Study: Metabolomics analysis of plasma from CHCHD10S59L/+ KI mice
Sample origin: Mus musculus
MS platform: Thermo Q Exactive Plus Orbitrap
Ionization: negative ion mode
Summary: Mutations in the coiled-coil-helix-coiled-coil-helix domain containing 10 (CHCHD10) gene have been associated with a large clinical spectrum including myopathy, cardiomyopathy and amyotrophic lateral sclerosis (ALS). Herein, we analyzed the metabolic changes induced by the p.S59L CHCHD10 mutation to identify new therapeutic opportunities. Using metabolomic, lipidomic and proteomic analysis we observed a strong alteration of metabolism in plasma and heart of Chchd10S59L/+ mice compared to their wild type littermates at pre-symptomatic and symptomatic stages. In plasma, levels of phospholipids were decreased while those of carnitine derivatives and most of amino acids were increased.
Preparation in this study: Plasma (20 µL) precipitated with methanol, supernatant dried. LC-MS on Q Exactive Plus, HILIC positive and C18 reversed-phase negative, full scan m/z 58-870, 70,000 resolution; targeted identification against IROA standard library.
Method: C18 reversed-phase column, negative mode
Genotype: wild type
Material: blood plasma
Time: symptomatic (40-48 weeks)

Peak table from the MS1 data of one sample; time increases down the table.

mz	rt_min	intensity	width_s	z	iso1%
227.092	8.72	4.7e5	7	1	14
167.032	8.72	3.2e5	61	-	-
170.833	8.72	2.4e5	10	-	-
136.871	8.72	1.9e5	11	-	-
198.936	8.72	1.8e5	13	-	-
159.056	8.73	2.3e5	3	-	-
260.151	8.73	2.1e5	5	-	-
168.836	8.73	1.7e5	7	-	-
223.181	8.73	4.7e5	60	-	-
170.118	8.73	2.3e5	5	-	-
123.080	8.74	2.6e5	3	-	-
219.951	8.74	1.7e5	12	-	-
240.124	8.74	6.8e5	3	1	11
231.087	8.74	2.0e5	5	-	-
371.902	8.74	1.7e5	59	-	-
113.925	8.75	1.1e6	54	-	-
238.122	8.75	9.5e5	4	1	12
117.918	8.75	6.8e5	5	-	-
302.071	8.75	5.7e5	5	-	-
224.106	8.75	5.1e5	4	1	10
220.061	8.75	2.8e5	3	1	14
225.897	8.75	2.8e5	9	-	-
233.931	8.75	1.6e5	12	-	-
172.097	8.75	6.4e5	4	1	8
103.919	8.75	5.9e5	29	-	-
87.007	8.75	3.6e5	71	-	-
211.918	8.75	3.5e5	6	-	-
177.956	8.75	2.8e5	59	-	-
134.864	8.75	2.1e5	15	-	-
333.120	8.76	3.5e5	4	1	17
243.124	8.76	1.6e5	5	-	-
196.010	8.76	5.2e5	7	1	6
239.903	8.76	2.7e5	52	-	-
117.924	8.76	2.2e5	7	-	-
104.927	8.76	1.6e5	15	-	-
178.977	8.76	1.9e5	9	-	-
100.932	8.77	1.8e5	5	-	-
287.114	8.78	2.9e5	4	1	15
201.889	8.78	1.7e5	7	-	-
454.239	8.79	1.8e5	2	1	34
426.191	8.79	1.1e6	3	1	19
266.995	8.80	2.9e5	5	-	-
372.193	8.81	6.9e5	4	1	22
130.058	8.81	4.2e5	6	-	-
215.092	8.81	2.6e5	4	-	-
197.043	8.81	7.9e5	6	1	8
313.152	8.81	4.1e5	5	1	11
120.044	8.81	4.0e5	4	-	-
196.134	8.81	2.9e5	3	-	-
258.146	8.81	2.7e5	3	-	-
232.023	8.81	2.1e5	4	-	-
259.014	8.81	1.8e5	5	-	-
315.107	8.82	2.2e5	3	-	-
245.093	8.82	1.1e6	3	1	14
248.117	8.82	1.8e5	3	-	-
173.925	8.82	1.9e5	11	-	-
174.055	8.84	4.3e5	4	-	-
294.096	8.84	3.9e5	4	1	17
116.049	8.84	3.8e5	10	-	-
274.070	8.84	1.9e5	4	-	-
188.035	8.84	4.0e5	6	-	-
190.050	8.85	3.6e5	3	1	12
252.086	8.85	2.9e5	5	-	-
218.046	8.85	2.2e5	4	-	-
201.113	8.85	1.0e6	3	1	14
244.119	8.86	3.6e5	5	-	-
565.223	8.86	2.0e5	4	1	32
96.959	8.86	4.8e5	52	-	-
488.227	8.87	2.8e5	4	-	-
211.097	8.87	1.8e5	5	-	-
427.219	8.87	1.7e5	4	1	24
114.933	8.87	5.8e5	36	-	-
310.134	8.87	3.3e5	4	-	-
456.201	8.87	2.3e5	4	-	-
301.130	8.87	1.8e5	5	-	-
207.066	8.88	4.9e5	7	-	-
160.039	8.88	1.7e5	4	-	-
278.107	8.89	2.2e5	4	-	-
269.103	8.89	1.7e5	5	-	-
334.982	8.89	1.7e5	5	-	-
118.926	8.90	3.5e5	2	-	-
275.008	8.90	2.0e5	5	-	-
404.193	8.90	3.7e5	3	1	27
407.100	8.90	2.7e5	4	1	24
96.968	8.90	2.3e5	48	-	-
325.022	8.90	5.6e5	6	1	15
331.039	8.90	4.7e5	7	-	-
304.026	8.90	4.6e5	6	-	-
413.118	8.90	3.6e5	4	1	19
256.119	8.90	2.0e5	5	-	-
393.010	8.90	2.0e5	6	-	-
318.005	8.91	9.2e5	6	-	-
391.136	8.91	9.2e5	4	1	23
211.038	8.91	6.8e5	5	1	10
400.083	8.91	3.6e5	4	1	22
385.118	8.91	3.6e5	4	-	-
109.065	8.91	3.4e5	6	-	-
253.023	8.91	3.3e5	7	-	-
290.010	8.91	2.7e5	6	-	-
231.040	8.91	2.3e5	6	-	-
385.993	8.91	2.2e5	6	-	-
241.070	8.91	1.6e5	5	-	-
129.091	8.91	4.6e5	5	1	14
294.989	8.91	3.2e5	5	1	15
273.008	8.91	3.1e5	8	-	-
381.107	8.91	2.3e5	3	1	16
279.026	8.92	1.9e5	6	-	-
118.926	8.92	2.8e5	1	-	-
264.055	8.92	2.4e5	7	-	-
240.086	8.92	1.6e5	4	-	-
201.076	8.93	2.3e5	8	-	-
243.124	8.94	2.6e5	7	-	-
100.932	8.94	1.9e5	1	-	-
206.082	8.95	6.2e5	4	-	-
299.114	8.96	1.9e5	5	-	-
229.108	8.97	9.0e5	4	1	12
205.087	8.97	2.0e5	3	1	18
252.086	8.98	2.9e5	4	1	18
349.178	8.98	2.2e5	3	1	25
140.107	8.98	1.9e5	4	-	-
118.926	8.99	3.2e5	2	-	-
199.097	8.99	2.9e5	5	-	-
217.108	8.99	5.4e5	4	1	13
258.135	9.00	8.0e5	7	1	13
115.075	9.00	3.4e5	8	-	-
134.864	9.00	1.7e5	39	-	-
226.108	9.01	4.7e5	6	1	13
118.926	9.01	3.2e5	2	-	-
202.108	9.01	5.4e5	5	1	11
225.074	9.01	2.7e5	6	-	-
228.124	9.01	2.3e5	5	-	-
250.988	9.03	3.3e5	3	1	12
189.016	9.04	5.5e5	3	1	9
220.955	9.04	4.5e5	3	-	-
121.028	9.04	1.0e6	5	1	10
61.987	9.04	3.6e5	107	-	-
118.926	9.04	3.1e5	1	-	-
249.958	9.04	1.8e5	4	-	-
272.151	9.06	2.0e5	4	1	16
146.960	9.06	4.7e5	35	-	-
257.094	9.07	4.0e5	4	1	22
130.058	9.08	3.7e5	6	1	13
144.045	9.08	1.8e5	4	-	-
240.028	9.08	5.7e5	4	1	15
218.046	9.08	5.4e5	3	1	14
130.065	9.08	3.0e5	3	-	-
101.060	9.09	2.2e5	17	-	-
197.043	9.10	7.5e5	6	-	-
118.926	9.10	3.3e5	5	-	-
259.014	9.10	2.0e5	5	-	-
151.039	9.11	4.0e5	3	1	10
127.075	9.11	7.8e5	4	1	9
254.140	9.12	2.8e5	3	1	16
239.054	9.12	2.6e5	4	-	-
172.069	9.12	2.3e5	4	-	-
281.115	9.12	4.1e5	3	1	14
194.045	9.12	3.1e5	4	-	-
383.219	9.12	2.6e5	4	1	21
240.124	9.12	1.9e5	3	-	-
159.102	9.13	4.3e5	4	1	12
231.124	9.13	2.1e5	4	-	-
261.135	9.14	2.0e5	4	-	-
373.178	9.14	3.2e5	3	1	26
145.086	9.14	1.7e5	4	-	-
218.082	9.15	1.1e6	4	1	14
286.070	9.15	2.0e5	3	-	-
241.119	9.15	1.7e5	4	-	-
230.140	9.15	1.7e5	5	-	-
419.170	9.16	6.1e5	7	1	19
118.926	9.16	2.9e5	2	-	-
369.117	9.16	1.9e5	4	-	-
347.136	9.17	8.7e5	4	1	18
198.113	9.17	8.1e5	3	1	12
103.919	9.17	4.5e5	31	-	-
371.219	9.18	3.8e5	6	1	19
118.926	9.19	2.9e5	1	-	-
272.055	9.19	2.2e5	3	-	-
163.076	9.19	1.6e5	6	-	-
398.230	9.19	1.9e5	3	1	20
212.129	9.20	1.7e5	4	-	-
283.167	9.20	6.6e5	4	1	14
465.309	9.21	2.9e5	3	1	32
228.124	9.21	9.7e5	3	1	13
310.167	9.21	5.8e5	3	1	16
236.093	9.21	4.0e5	4	1	15
210.150	9.21	3.4e5	3	1	15
322.128	9.22	2.7e5	3	-	-
183.066	9.23	2.2e5	3	-	-
229.108	9.24	5.3e5	4	1	15
201.113	9.25	6.3e5	4	1	11
357.204	9.25	2.9e5	6	1	18
242.140	9.26	1.0e6	4	1	15
198.150	9.26	5.5e5	3	1	13
310.128	9.26	1.9e5	4	-	-
118.926	9.26	3.4e5	5	-	-
223.098	9.26	1.9e5	3	1	16
244.119	9.26	1.7e5	5	-	-
257.103	9.27	9.5e5	4	1	13
421.162	9.27	3.8e5	3	1	21
389.136	9.27	2.1e5	3	1	28
279.086	9.27	1.6e5	4	-	-
227.092	9.28	1.0e6	4	1	14
169.086	9.29	1.9e5	7	-	-
146.960	9.30	4.7e5	7	-	-
245.103	9.30	4.7e5	4	1	13
229.119	9.30	3.9e5	4	1	13
251.102	9.30	2.5e5	4	-	-
261.135	9.31	4.2e5	7	1	16
355.224	9.31	1.6e5	3	-	-
349.130	9.32	2.0e5	4	1	21
560.290	9.33	2.2e5	5	1	37
387.121	9.34	1.7e5	4	1	27
331.078	9.35	1.7e5	4	-	-
306.060	9.35	1.7e5	3	-	-
263.091	9.36	9.1e5	5	1	13
118.926	9.36	3.4e5	7	-	-
198.113	9.36	1.8e5	3	-	-
417.120	9.37	7.4e5	3	1	23
214.145	9.37	1.1e6	4	1	13
308.112	9.37	4.5e5	3	1	16
353.209	9.37	3.2e5	7	1	21
130.086	9.37	2.1e5	16	-	-
246.992	9.38	8.5e5	6	-	-
574.306	9.38	2.1e5	6	1	34
254.067	9.39	4.1e5	3	1	12
239.090	9.39	3.6e5	5	-	-
389.173	9.40	2.0e5	3	1	23
612.332	9.40	2.7e5	3	2	46
252.124	9.41	3.8e5	3	1	16
306.102	9.41	3.6e5	5	1	16
325.089	9.43	2.1e5	3	-	-
257.101	9.43	1.1e6	4	1	12
171.102	9.43	3.5e5	4	1	12
283.119	9.44	7.1e5	4	-	-
173.926	9.44	2.3e5	38	-	-
114.933	9.44	5.7e5	2	-	-
285.182	9.45	6.9e5	3	1	17
259.119	9.45	2.3e5	6	1	20
211.097	9.45	3.0e5	18	-	-
369.204	9.45	2.2e5	4	1	31
401.230	9.46	6.8e5	6	1	25
102.956	9.46	5.0e5	60	-	-
185.081	9.46	2.9e5	10	-	-
357.204	9.46	2.5e5	4	-	-
130.065	9.46	1.6e5	3	-	-
219.077	9.46	1.6e5	3	-	-
373.177	9.46	6.1e5	3	1	26
433.256	9.46	2.8e5	3	1	24
336.105	9.46	2.7e5	3	1	18
229.108	9.46	4.3e5	4	-	-
268.156	9.47	7.2e5	3	1	14
322.128	9.47	6.0e5	3	1	20
365.086	9.47	5.0e5	3	1	17
118.926	9.47	3.2e5	4	-	-
156.102	9.47	3.0e5	10	1	16
231.087	9.48	4.5e5	4	-	-
200.092	9.49	4.2e5	10	-	-
137.023	9.50	1.1e6	6	1	9
230.082	9.50	3.5e5	3	-	-
373.235	9.50	2.7e5	5	1	25
221.082	9.51	5.1e5	4	1	16
313.130	9.51	1.6e5	6	-	-
329.123	9.51	3.8e5	4	1	13
324.182	9.52	3.3e5	3	1	20
317.115	9.52	1.8e5	3	-	-
146.960	9.52	5.2e5	15	-	-
207.043	9.52	1.8e5	5	-	-
299.162	9.53	1.0e6	3	1	17
213.963	9.53	7.0e5	17	-	-
118.926	9.54	3.7e5	3	-	-
306.060	9.55	2.3e5	3	-	-
152.034	9.55	1.6e5	4	-	-
471.181	9.56	7.4e5	3	1	31
453.223	9.56	1.9e5	2	1	18
257.101	9.56	9.9e5	3	1	13
375.206	9.56	5.9e5	3	1	22
168.102	9.56	2.6e5	4	-	-
118.926	9.57	3.0e5	2	-	-
325.088	9.57	1.9e5	3	-	-
612.824	9.57	1.8e5	3	2	57
571.234	9.57	5.9e5	3	1	30
190.116	9.58	4.4e5	4	-	-
311.112	9.58	2.8e5	4	-	-
234.077	9.58	2.0e5	8	-	-
159.102	9.58	5.8e5	4	-	-
184.915	9.58	2.3e5	43	-	-
114.933	9.58	6.0e5	8	-	-
366.972	9.58	4.4e5	5	1	11
434.960	9.58	1.9e5	5	-	-
113.925	9.59	7.5e5	1	-	-
360.955	9.59	3.3e5	6	1	15
225.113	9.59	2.7e5	5	-	-
92.025	9.59	2.0e5	6	-	-
244.127	9.59	2.6e5	5	-	-
484.984	9.59	2.1e5	4	1	20
245.103	9.59	2.0e5	4	-	-
428.943	9.59	1.8e5	5	-	-
254.067	9.60	8.2e5	3	1	14
118.926	9.60	3.8e5	3	-	-
244.029	9.60	3.4e5	13	1	14
110.975	9.61	2.6e5	9	-	-
193.050	9.62	5.0e5	3	-	-
336.143	9.62	1.8e5	4	-	-
227.092	9.62	1.8e5	7	-	-
245.140	9.63	7.0e5	6	1	17
464.244	9.63	2.7e5	3	-	-
242.944	9.63	1.1e6	45	1	7
373.235	9.63	7.2e5	3	1	22
255.085	9.63	4.6e5	3	1	18
207.066	9.63	2.3e5	3	-	-
143.107	9.63	8.6e5	3	-	-
316.948	9.64	4.1e5	33	-	-
378.919	9.64	3.2e5	32	-	-
315.099	9.64	2.8e5	3	1	26
248.961	9.64	7.5e5	41	1	8
180.972	9.65	6.1e5	44	-	-
317.115	9.65	2.5e5	4	1	21
310.932	9.66	5.0e5	40	-	-
203.128	9.66	1.8e5	3	-	-
357.204	9.67	2.5e5	4	-	-
118.926	9.67	3.3e5	3	-	-
311.162	9.67	3.2e5	4	-	-
213.032	9.68	1.9e5	3	-	-
253.106	9.68	3.1e5	4	-	-
197.118	9.68	1.9e5	4	-	-
258.171	9.68	1.7e5	3	-	-
557.218	9.68	1.7e5	2	-	-
457.165	9.69	8.5e5	3	1	25
612.824	9.69	6.9e5	3	2	83
324.055	9.69	5.9e5	5	1	19
143.107	9.69	5.2e5	5	-	-
287.023	9.69	4.4e5	5	-	-
381.240	9.69	4.1e5	6	-	-
238.108	9.69	1.6e5	4	-	-
228.124	9.69	1.0e6	7	1	15
114.933	9.69	6.3e5	11	-	-
318.041	9.69	5.8e5	5	1	22
361.190	9.69	5.0e5	3	1	15
213.113	9.69	4.3e5	4	-	-
141.091	9.69	2.6e5	3	-	-
256.119	9.69	2.5e5	7	-	-
431.123	9.69	2.2e5	3	-	-
328.026	9.69	1.9e5	3	-	-
239.060	9.69	1.7e5	7	-	-
339.038	9.70	1.1e6	6	-	-
313.177	9.70	4.6e5	3	-	-
329.161	9.70	3.1e5	4	-	-
645.219	9.70	3.0e5	2	-	-
229.108	9.70	2.4e5	3	-	-
400.008	9.70	2.3e5	6	-	-
97.065	9.70	2.0e5	3	-	-
375.203	9.70	2.0e5	3	-	-
192.103	9.70	1.8e5	3	-	-
667.201	9.70	1.8e5	3	-	-
333.023	9.70	1.6e5	5	-	-
435.131	9.70	1.1e6	3	1	22
309.005	9.70	1.1e6	4	1	16
428.114	9.70	9.3e5	3	-	-
160.040	9.70	8.9e5	3	-	-
348.998	9.70	4.4e5	5	1	21
289.023	9.70	4.2e5	4	-	-
272.054	9.70	3.2e5	5	-	-
503.120	9.70	2.9e5	4	-	-
651.235	9.70	2.4e5	3	-	-
496.102	9.70	2.2e5	4	-	-
509.136	9.70	2.2e5	4	-	-
153.091	9.70	2.2e5	5	-	-
638.202	9.70	2.1e5	3	-	-
223.074	9.70	1.6e5	3	-	-
270.021	9.70	1.6e5	4	-	-
660.184	9.70	1.6e5	3	-	-
225.053	9.71	9.7e5	4	1	16
169.086	9.71	5.7e5	3	-	-
304.025	9.71	3.2e5	4	-	-
123.080	9.71	2.6e5	4	-	-
261.021	9.71	2.4e5	5	-	-
292.117	9.71	1.9e5	5	-	-
363.188	9.71	1.9e5	3	-	-
451.105	9.71	1.7e5	2	-	-
291.019	9.71	1.7e5	5	-	-
245.056	9.71	3.6e5	4	-	-
255.073	9.71	2.9e5	5	-	-
175.097	9.71	2.8e5	11	-	-
323.060	9.71	2.0e5	2	-	-
457.123	9.71	1.6e5	3	-	-
261.008	9.72	5.5e5	5	-	-
189.104	9.72	4.8e5	4	-	-
132.942	9.72	2.3e5	3	-	-
346.058	9.72	1.7e5	4	-	-
332.021	9.72	1.1e6	5	-	-
343.188	9.72	3.0e5	11	-	-
361.151	9.72	2.8e5	4	-	-
429.119	9.72	2.5e5	3	-	-
129.018	9.72	1.9e5	24	-	-
386.029	9.72	1.7e5	5	-	-
467.996	9.72	1.6e5	6	-	-
153.018	9.72	1.1e6	2	-	-
267.039	9.72	6.2e5	5	-	-
295.167	9.72	3.8e5	3	-	-
269.036	9.72	2.0e5	4	-	-
